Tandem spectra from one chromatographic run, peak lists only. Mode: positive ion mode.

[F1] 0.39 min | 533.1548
moz: [363.0949, 362.0956, 353.0912, 344.0880, 321.0487, 281.0697, 279.0360, 272.0648, 263.0590, 261.0279, 200.0432, 191.0382, 182.0338, 161.0283]
i: [91, 1000, 487, 129, 200, 301, 77, 547, 307, 80, 220, 418, 179, 45]

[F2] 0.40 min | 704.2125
moz: [366.1103, 365.1048, 363.0991, 362.0963, 353.0909, 343.1211, 325.1124, 272.0645, 204.0869, 163.0597, 145.0497]
i: [62, 1000, 26, 350, 51, 20, 47, 32, 30, 136, 46]

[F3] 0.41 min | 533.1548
moz: [381.0686, 363.0956, 362.0964, 353.0910, 344.0830, 321.0494, 281.0691, 279.0399, 272.0652, 263.0605, 261.0309, 200.0441, 191.0383, 182.0329]
i: [61, 72, 1000, 434, 148, 168, 225, 137, 459, 258, 102, 243, 499, 209]

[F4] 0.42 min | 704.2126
moz: [366.1093, 365.1051, 363.0972, 362.0967, 353.0916, 325.1118, 281.0694, 272.0656, 204.0861, 163.0601, 145.0499]
i: [82, 1000, 27, 347, 59, 52, 20, 30, 31, 143, 47]

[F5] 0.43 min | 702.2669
moz: [365.1053, 363.0977, 362.0962, 353.0910, 344.0861, 343.1222, 326.1179, 325.1126, 281.0701, 272.0633, 263.0584, 164.0644, 163.0601, 145.0504]
i: [114, 58, 1000, 149, 41, 60, 35, 211, 51, 87, 31, 29, 464, 145]

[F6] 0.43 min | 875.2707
moz: [533.6557, 533.1522, 363.0982, 362.0968, 353.0914]
i: [44, 113, 86, 1000, 36]

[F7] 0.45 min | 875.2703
moz: [533.6573, 533.1549, 363.0981, 362.0961, 353.0910, 272.0653]
i: [47, 124, 88, 1000, 45, 21]

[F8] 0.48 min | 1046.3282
moz: [534.1534, 533.6560, 533.1532, 366.1402, 365.1063, 363.1000, 362.0957, 343.1243, 325.1101, 204.0861, 163.0610]
i: [55, 172, 407, 29, 163, 108, 1000, 33, 64, 24, 27]

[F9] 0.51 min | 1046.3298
moz: [535.1592, 534.1559, 533.6547, 533.1545, 366.1357, 365.1050, 363.0998, 362.0959, 343.1252, 325.1131, 163.0605]
i: [22, 57, 174, 390, 20, 127, 79, 1000, 28, 40, 39]

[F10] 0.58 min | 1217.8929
moz: [705.2194, 704.7046, 704.2159, 534.1510, 533.6557, 533.1547, 366.1432, 365.1049, 363.0971, 362.0956, 343.1250, 325.1123, 204.0904, 163.0580]
i: [39, 49, 43, 75, 351, 908, 92, 126, 137, 1000, 70, 74, 95, 107]

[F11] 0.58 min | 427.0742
moz: [279.0408, 261.0284, 237.0277, 232.0151, 219.0170, 203.0333, 195.0169, 194.9929, 189.0081, 185.0103, 177.0111, 143.0025, 123.0487, 98.9757]
i: [1000, 664, 255, 124, 174, 118, 113, 112, 329, 97, 141, 106, 117, 149]

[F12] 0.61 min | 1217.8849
moz: [705.2101, 704.7073, 704.2046, 534.6589, 534.1513, 533.6524, 533.1559, 512.1941, 365.1057, 362.0952, 343.1231, 325.1093, 163.0636, 145.0536]
i: [50, 59, 67, 63, 114, 345, 875, 47, 165, 1000, 117, 74, 55, 46]

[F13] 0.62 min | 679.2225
moz: [367.1046, 366.1064, 365.1057, 337.1049, 261.0273]
i: [41, 150, 1000, 121, 23]

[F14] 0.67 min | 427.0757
moz: [321.0521, 297.0481, 280.0464, 279.0379, 261.0274, 237.0298, 219.0191, 207.0176, 201.0074, 195.0174, 182.0310, 177.0128, 161.0142, 146.0272]
i: [69, 99, 69, 1000, 512, 99, 69, 139, 86, 91, 106, 70, 135, 66]

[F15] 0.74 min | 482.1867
moz: [338.1058, 299.9270, 290.0572, 279.0444, 272.0624, 272.0266, 261.0299, 247.0319, 225.0175, 219.0176, 218.9735, 207.0251, 180.0048, 140.0682]
i: [59, 57, 77, 69, 117, 90, 122, 72, 59, 59, 119, 107, 79, 1000]

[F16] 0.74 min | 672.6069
moz: [483.0957, 365.1056, 362.0962, 353.0904, 321.0427, 284.0724, 281.0736, 272.0685, 263.0560, 261.0311, 200.0449, 191.0409, 182.0323, 163.0802]
i: [102, 95, 1000, 288, 158, 82, 243, 475, 181, 101, 343, 139, 118, 89]

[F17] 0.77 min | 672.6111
moz: [622.0338, 363.0914, 362.0978, 353.0905, 344.0808, 281.0698, 279.0401, 272.0653, 263.0599, 261.0281, 242.0573, 200.0422, 191.0380, 182.0348]
i: [79, 89, 1000, 268, 109, 197, 114, 333, 87, 138, 84, 106, 176, 248]

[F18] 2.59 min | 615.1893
moz: [570.2345, 419.0373, 412.9561, 339.1226, 338.1066, 337.1043, 302.0795, 301.0748]
i: [20, 21, 25, 20, 290, 1000, 36, 151]

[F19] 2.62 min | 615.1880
moz: [602.5015, 547.5556, 518.9573, 456.1783, 383.9800, 348.9753, 339.1139, 338.1110, 337.1537, 337.1042, 315.9066, 302.0721, 301.0670, 279.0921]
i: [37, 42, 40, 41, 40, 40, 82, 288, 47, 1000, 40, 49, 286, 52]

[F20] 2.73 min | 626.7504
moz: [625.0276, 624.0353, 623.0315, 622.0269, 560.2648, 542.0091, 502.1867, 479.9990, 479.0093, 457.9918, 328.1160, 313.1598, 287.2116, 286.1053]
i: [113, 1000, 388, 93, 61, 122, 56, 91, 83, 77, 60, 74, 58, 57]

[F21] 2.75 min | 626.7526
moz: [625.0381, 624.0338, 623.0405, 622.0219, 542.0168, 541.0002, 500.9637, 479.9908, 477.9828, 457.9938, 413.2036, 397.1319, 248.9790, 185.9585]
i: [145, 1000, 244, 64, 129, 77, 59, 100, 146, 98, 69, 58, 62, 53]

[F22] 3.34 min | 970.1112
moz: [967.4513, 966.9523, 966.4576, 785.8445, 740.3920, 542.2458, 540.2631, 344.1795, 327.1716, 326.1745, 308.1601, 231.0981, 211.1446, 183.1464]
i: [252, 1000, 171, 143, 188, 194, 177, 303, 228, 305, 128, 254, 184, 140]

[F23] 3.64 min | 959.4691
moz: [859.4034, 858.9171, 858.6438, 858.4138, 385.2435, 287.1804, 286.1759, 211.1448, 197.1295, 189.1226, 184.1527, 183.1479, 171.1113, 143.1172]
i: [29, 72, 33, 40, 48, 132, 1000, 215, 36, 112, 53, 206, 32, 55]

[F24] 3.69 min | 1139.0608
moz: [1139.0598, 1068.0142, 1067.5237, 1067.2672, 1042.5146, 287.1789, 286.1743, 274.1691, 262.1624, 261.1572, 211.1435, 204.0802, 197.1280, 183.1510]
i: [86, 249, 96, 77, 73, 218, 1000, 72, 81, 85, 265, 66, 81, 128]

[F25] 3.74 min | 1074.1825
moz: [979.4540, 979.1220, 978.7963, 940.0958, 869.0433, 385.2460, 383.2266, 288.1795, 287.1819, 286.1760, 212.1537, 211.1434, 189.1273, 183.1484]
i: [67, 75, 89, 71, 68, 97, 56, 49, 271, 1000, 48, 314, 94, 165]

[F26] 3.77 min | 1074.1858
moz: [1074.1914, 940.4370, 931.1123, 846.6066, 845.7162, 845.3658, 623.7798, 316.1359, 286.1782, 274.0870, 211.1448, 189.1217, 185.1593, 183.1500]
i: [55, 68, 62, 52, 64, 53, 101, 54, 1000, 81, 72, 110, 86, 166]

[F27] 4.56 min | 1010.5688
moz: [933.5133, 862.4751, 729.4044, 622.3925, 572.8338, 572.3224, 509.3122, 448.2325, 426.2361, 396.2241, 325.1865, 280.1649, 197.1284, 169.1353]
i: [477, 508, 448, 521, 464, 547, 584, 451, 415, 795, 909, 723, 519, 1000]

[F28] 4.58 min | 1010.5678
moz: [862.4808, 729.4035, 572.8326, 509.3093, 448.2288, 426.2334, 396.2240, 325.1838, 280.1669, 211.1429, 205.1168, 197.1275, 183.1489, 169.1330]
i: [408, 417, 526, 577, 396, 521, 570, 618, 632, 443, 394, 388, 511, 1000]

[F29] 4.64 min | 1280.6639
moz: [1136.6061, 1136.1035, 1135.6000, 1038.0497, 578.3005, 566.3265, 473.2370, 453.2483, 410.2402, 367.2314, 318.1449, 268.1657, 226.1196, 211.1425]
i: [729, 957, 665, 426, 507, 475, 582, 468, 964, 446, 465, 601, 1000, 555]

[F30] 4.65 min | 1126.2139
moz: [1038.0529, 1037.5499, 453.2420, 411.2316, 410.2384, 340.1846, 324.2323, 318.1464, 268.1647, 245.1308, 226.1194, 211.1443, 183.1481, 136.0771]
i: [331, 284, 521, 297, 353, 286, 336, 495, 391, 421, 1000, 597, 629, 424]

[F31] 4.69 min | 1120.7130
moz: [566.3264, 480.3170, 473.2414, 465.2150, 453.2422, 410.2374, 367.2332, 340.1641, 318.1422, 268.1665, 245.1311, 226.1183, 211.1441, 183.1490]
i: [381, 274, 319, 263, 367, 410, 337, 321, 252, 342, 262, 1000, 554, 454]

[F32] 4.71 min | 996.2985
moz: [566.3309, 480.3171, 465.2065, 410.2455, 340.1620, 318.1446, 268.1674, 227.1217, 227.1017, 226.1197, 217.1335, 211.1443, 198.1285, 183.1516]
i: [226, 220, 259, 407, 202, 216, 323, 207, 240, 1000, 205, 280, 275, 269]

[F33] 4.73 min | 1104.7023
moz: [1072.5652, 1072.0597, 1071.5540, 973.5015, 566.3274, 473.2373, 453.2418, 410.2397, 367.2327, 340.1651, 318.1432, 226.1196, 211.1424, 183.1487]
i: [360, 491, 411, 296, 340, 292, 381, 503, 297, 316, 357, 1000, 350, 459]

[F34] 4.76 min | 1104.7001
moz: [1072.5657, 1072.0653, 1071.5485, 578.2966, 473.2414, 410.2410, 367.2312, 340.1636, 318.1425, 245.1287, 227.1103, 226.1179, 211.1435, 183.1486]
i: [344, 437, 313, 288, 298, 450, 468, 393, 284, 263, 270, 1000, 459, 405]

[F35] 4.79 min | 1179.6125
moz: [1072.5717, 1072.0612, 1071.5513, 566.3302, 473.2392, 437.2212, 410.2412, 367.2338, 340.1598, 268.1647, 226.1171, 211.1429, 183.1482, 169.0946]
i: [696, 731, 740, 653, 566, 552, 846, 785, 587, 621, 936, 720, 1000, 549]

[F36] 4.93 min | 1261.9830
moz: [1059.6143, 624.3751, 480.3170, 436.2524, 410.2426, 367.2280, 366.1393, 327.1705, 268.1657, 226.1177, 211.1437, 198.1235, 197.1293, 183.1496]
i: [186, 232, 211, 317, 306, 213, 203, 328, 274, 1000, 571, 220, 176, 446]

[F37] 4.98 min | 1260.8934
moz: [1143.6361, 624.3709, 598.2950, 511.2924, 473.2386, 436.2528, 410.2403, 340.1601, 323.1760, 268.1648, 226.1179, 211.1424, 183.1501, 136.0746]
i: [145, 122, 135, 175, 132, 316, 200, 136, 138, 259, 1000, 560, 376, 144]

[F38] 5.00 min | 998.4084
moz: [624.3729, 453.2441, 436.2530, 354.1776, 340.1591, 323.1713, 245.1269, 227.1148, 226.1175, 217.1329, 211.1437, 198.1231, 183.1488, 110.0723]
i: [222, 239, 262, 233, 173, 331, 193, 163, 1000, 184, 517, 237, 560, 191]

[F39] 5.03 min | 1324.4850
moz: [1143.6500, 624.3685, 480.3152, 436.2542, 410.2384, 367.2323, 340.1602, 323.1711, 282.1806, 268.1644, 227.1206, 226.1173, 211.1438, 183.1492]
i: [266, 278, 252, 486, 344, 234, 262, 324, 310, 399, 232, 1000, 538, 530]

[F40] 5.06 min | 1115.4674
moz: [624.3687, 550.3084, 511.2869, 453.2459, 436.2559, 354.1740, 340.1623, 318.1463, 226.1564, 226.1175, 211.1443, 198.1232, 183.1480, 169.1328]
i: [210, 182, 167, 266, 275, 187, 169, 161, 189, 1000, 344, 200, 433, 195]

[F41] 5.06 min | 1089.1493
moz: [624.3691, 598.3028, 473.2394, 436.2538, 410.2384, 340.1660, 323.1714, 268.1633, 245.1302, 226.1183, 211.1438, 198.1251, 183.1509, 136.0753]
i: [185, 184, 225, 349, 313, 218, 296, 231, 181, 1000, 469, 328, 335, 201]

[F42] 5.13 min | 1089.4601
moz: [624.3715, 511.2843, 453.2467, 436.2543, 354.1765, 339.2025, 323.1685, 268.1630, 268.1303, 227.1189, 226.1193, 211.1445, 183.1494, 136.0754]
i: [172, 173, 205, 221, 187, 190, 266, 169, 194, 162, 1000, 484, 409, 182]

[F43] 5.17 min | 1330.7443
moz: [1143.6412, 624.3741, 511.2870, 436.2518, 399.2232, 381.2099, 371.2289, 327.1675, 323.1693, 286.1365, 268.1291, 226.1165, 211.1457, 183.1487]
i: [291, 326, 347, 677, 414, 463, 219, 301, 318, 407, 529, 1000, 405, 461]

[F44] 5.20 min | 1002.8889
moz: [624.3697, 511.2877, 453.2438, 436.2558, 354.1761, 323.1723, 286.1409, 268.1275, 245.1296, 226.1188, 211.1437, 198.1224, 183.1502, 110.0735]
i: [262, 280, 372, 388, 251, 401, 255, 347, 276, 1000, 381, 346, 407, 251]

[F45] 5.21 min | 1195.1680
moz: [1143.6504, 624.3685, 511.2856, 436.2554, 426.2349, 399.2226, 381.2127, 323.1706, 309.1568, 286.1390, 268.1287, 226.1175, 211.1431, 183.1474]
i: [268, 408, 272, 443, 249, 349, 426, 425, 232, 374, 536, 1000, 498, 566]

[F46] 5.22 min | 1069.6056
moz: [1059.6224, 946.5306, 624.3696, 598.2985, 533.3085, 436.2536, 354.1748, 323.1708, 245.1235, 226.1194, 211.1454, 197.1310, 183.1482, 159.0901]
i: [214, 166, 229, 190, 172, 198, 308, 325, 158, 1000, 540, 160, 431, 164]

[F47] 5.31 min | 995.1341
moz: [624.3685, 511.2921, 436.2600, 399.2231, 323.1697, 282.1853, 268.1614, 227.1199, 226.1184, 211.1435, 198.1231, 183.1498, 169.1319, 101.0738]
i: [281, 227, 334, 219, 366, 200, 216, 201, 1000, 487, 360, 389, 307, 232]

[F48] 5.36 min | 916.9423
moz: [624.3759, 511.2948, 410.2391, 396.2224, 354.1700, 339.1991, 323.1735, 226.1182, 217.1330, 211.1422, 198.1218, 197.1308, 183.1499, 110.0722]
i: [150, 195, 172, 211, 217, 151, 161, 1000, 156, 352, 345, 210, 468, 243]

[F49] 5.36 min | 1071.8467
moz: [697.3720, 624.3706, 598.2920, 507.2238, 470.2439, 436.2543, 354.1818, 323.1729, 268.1616, 226.1198, 211.1422, 198.1225, 183.1498, 169.1330]
i: [235, 398, 318, 246, 324, 332, 336, 566, 259, 979, 1000, 388, 542, 257]

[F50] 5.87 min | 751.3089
moz: [716.9915, 689.0105, 608.5686, 572.0723, 533.3425, 438.1936, 437.1922, 412.1747, 404.7716, 391.9496, 337.1012, 198.9835, 183.0640, 145.0428]
i: [43, 61, 43, 40, 43, 302, 1000, 57, 120, 37, 39, 40, 40, 44]

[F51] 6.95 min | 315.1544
moz: [293.1678, 276.1560, 275.1518, 257.1465, 251.1238, 242.0093, 239.1307, 225.0458, 219.1842, 180.0756, 161.9842, 154.9972, 149.0584, 105.0347]
i: [250, 197, 1000, 268, 59, 63, 103, 54, 56, 63, 71, 68, 261, 311]

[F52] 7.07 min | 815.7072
moz: [713.9580, 678.1030, 452.9559, 403.8680, 248.1012, 198.8601, 197.1309, 185.0793, 184.0720, 183.1636, 177.1072, 157.0269, 142.9411, 125.0002]
i: [40, 55, 42, 60, 44, 46, 37, 101, 1000, 44, 35, 35, 45, 153]

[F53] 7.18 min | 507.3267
moz: [507.3284, 461.2607, 406.0901, 380.8258, 354.8321, 298.9350, 284.8899, 262.9250, 260.0371, 207.9411, 188.0634, 167.0244, 136.9339, 111.0446]
i: [1000, 76, 67, 74, 64, 96, 66, 64, 78, 68, 65, 68, 85, 107]

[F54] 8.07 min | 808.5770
moz: [808.5840, 750.5162, 749.5039, 626.5233, 625.5148, 604.5512, 603.5318, 506.3394, 263.2430, 208.0017, 184.0748, 146.9818, 140.0673, 81.0753]
i: [425, 175, 185, 215, 401, 81, 217, 71, 68, 322, 1000, 453, 68, 68]

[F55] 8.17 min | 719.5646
moz: [580.5364, 579.5360, 578.5215, 577.5204, 546.6929, 365.1111, 318.9878, 276.2665, 265.2498, 239.2370, 185.0783, 184.0739, 124.9986, 86.0980]
i: [25, 39, 134, 315, 21, 27, 23, 24, 28, 31, 64, 1000, 41, 37]

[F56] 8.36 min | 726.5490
moz: [588.5338, 386.3355, 361.2917, 339.2868, 338.2768, 337.2780, 307.3038, 263.2367, 244.0190, 240.1087, 184.0753, 180.0415, 137.1298, 107.0858]
i: [108, 62, 57, 105, 115, 1000, 69, 105, 56, 71, 254, 55, 55, 93]

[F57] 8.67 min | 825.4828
moz: [825.4918, 730.5231, 725.5554, 724.4023, 648.4685, 582.0945, 507.0651, 460.2440, 307.9790, 306.9844, 305.9824, 246.9096, 184.0713, 146.9848]
i: [271, 43, 48, 43, 145, 51, 42, 44, 77, 126, 1000, 49, 439, 103]

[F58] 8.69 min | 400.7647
moz: [264.2691, 255.0093, 234.0533, 208.0274, 200.0374, 198.0655, 198.0428, 184.0740, 179.0445, 170.0117, 160.0246, 151.0081, 125.0020, 104.1114]
i: [86, 80, 74, 85, 78, 78, 125, 1000, 79, 77, 89, 100, 176, 103]

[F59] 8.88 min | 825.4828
moz: [825.4814, 648.4938, 603.5334, 307.9936, 306.9826, 305.9795, 303.9874, 288.9761, 269.0112, 206.0519, 184.0732, 177.1598, 146.9809, 86.0970]
i: [366, 67, 122, 88, 442, 1000, 253, 64, 73, 197, 872, 64, 90, 75]

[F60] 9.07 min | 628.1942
moz: [371.1043, 361.0258, 360.0338, 359.0270, 357.0670, 356.0745, 355.0702, 341.0209, 299.0623, 285.0136, 281.0499, 225.0474, 223.0636, 167.0536]
i: [163, 137, 160, 331, 187, 312, 1000, 220, 402, 405, 135, 392, 438, 107]

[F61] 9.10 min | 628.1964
moz: [429.0875, 373.0922, 371.1054, 361.0307, 360.0260, 357.0676, 356.0729, 355.0687, 341.0240, 299.0630, 285.0136, 281.0494, 225.0454, 223.0634]
i: [192, 114, 241, 149, 193, 183, 314, 1000, 156, 273, 272, 275, 342, 366]

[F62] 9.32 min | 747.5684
moz: [606.5450, 605.5448, 604.5394, 603.5336, 602.5211, 387.2919, 361.2747, 341.3032, 306.2792, 267.2691, 263.2397, 184.0737, 123.1171, 95.0870]
i: [49, 217, 632, 1000, 33, 43, 47, 28, 55, 40, 43, 127, 26, 38]

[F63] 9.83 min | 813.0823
moz: [679.4596, 621.4178, 564.3936, 563.3723, 507.3456, 505.3449, 447.2921, 445.2650, 389.2479, 333.2222, 233.1804, 184.0732, 159.1362, 117.0914]
i: [233, 239, 145, 216, 110, 175, 141, 104, 247, 97, 155, 1000, 101, 189]

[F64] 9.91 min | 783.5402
moz: [765.5004, 707.4620, 649.4139, 644.4643, 592.3821, 591.3604, 475.2841, 418.2436, 417.2603, 203.1286, 185.0757, 184.0726, 137.1072, 115.0775]
i: [22, 48, 33, 21, 31, 54, 36, 25, 58, 32, 82, 1000, 21, 34]

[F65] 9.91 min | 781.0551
moz: [765.5050, 649.4166, 534.3235, 476.3011, 475.2979, 417.2405, 388.2889, 203.1297, 185.0741, 184.0734, 175.1319, 157.1211, 117.0918, 111.1229]
i: [68, 128, 72, 78, 57, 77, 59, 88, 64, 1000, 165, 94, 93, 60]

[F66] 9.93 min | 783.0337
moz: [707.4517, 649.4084, 592.3799, 591.3813, 533.3229, 476.2984, 475.2884, 417.2430, 203.1291, 185.0778, 184.0737, 175.1299, 117.0928, 87.0455]
i: [39, 71, 45, 56, 47, 32, 56, 57, 81, 78, 1000, 44, 50, 39]

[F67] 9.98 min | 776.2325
moz: [430.0922, 429.0912, 373.0804, 371.1028, 360.0270, 359.0299, 357.0718, 356.0701, 355.0700, 300.0650, 299.0632, 285.0136, 225.0434, 223.0630]
i: [142, 174, 139, 284, 134, 304, 144, 265, 1000, 167, 440, 180, 206, 372]

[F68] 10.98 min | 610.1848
moz: [418.9956, 373.0806, 357.0689, 356.0671, 355.0721, 303.0191, 300.0587, 299.0639, 286.0148, 285.0115, 241.0950, 239.0964, 221.0841, 167.0573]
i: [200, 128, 167, 234, 1000, 237, 136, 277, 116, 270, 151, 466, 112, 261]

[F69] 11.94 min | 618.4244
moz: [558.0143, 540.0020, 493.9958, 477.9897, 455.9758, 372.9403, 353.9467, 332.9495, 292.9146, 265.9478, 247.2030, 233.1721, 182.9675, 133.0847]
i: [332, 1000, 270, 799, 318, 198, 196, 249, 212, 295, 203, 270, 240, 198]

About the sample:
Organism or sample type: Homo sapiens
Instrument: maXis
Extract: methanol-water (4:1)
Clinical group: healthy
Method: positive ESI, C18 RP-UPLC, maXis Impact, 5 uL injection
Material: breast milk
